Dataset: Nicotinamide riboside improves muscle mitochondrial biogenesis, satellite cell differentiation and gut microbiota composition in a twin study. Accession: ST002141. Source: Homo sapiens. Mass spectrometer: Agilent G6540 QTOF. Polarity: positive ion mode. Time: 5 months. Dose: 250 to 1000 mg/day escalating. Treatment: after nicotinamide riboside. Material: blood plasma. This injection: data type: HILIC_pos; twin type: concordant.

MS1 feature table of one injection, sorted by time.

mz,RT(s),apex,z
64.016,367,1.6e3,-
112.039,367,4.9e2,-
145.075,367,4.5e2,-
114.064,367,4.1e2,-
367.151,367,1.3e3,-
173.080,367,7.0e2,-
243.288,367,6.4e2,-
155.081,367,5.9e2,-
152.119,367,5.3e2,-
142.097,368,8.1e2,-
213.197,368,6.6e2,-
208.134,368,6.3e2,-
103.050,368,6.0e2,-
287.243,368,4.4e2,-
90.055,368,4.1e2,-
147.076,368,1.2e3,-
383.397,368,9.7e2,-
227.172,368,8.5e2,-
195.187,368,5.0e2,-
250.178,368,4.1e2,-
223.987,369,5.9e2,-
428.336,370,6.7e2,-
378.327,370,4.9e2,-
311.314,370,7.1e2,-
439.385,370,5.5e2,-
181.134,370,4.8e2,-
708.501,370,3.9e2,-
150.112,371,6.5e2,-
226.180,371,4.7e2,-
391.342,371,4.5e2,-
149.023,371,4.5e2,-
196.126,371,4.4e2,-
223.991,372,5.9e2,-
295.211,372,5.7e2,-
182.962,372,5.1e2,-
176.102,372,4.5e2,-
398.370,372,3.9e2,-
180.088,372,8.4e2,-
152.117,372,4.2e2,-
130.159,373,2.0e3,-
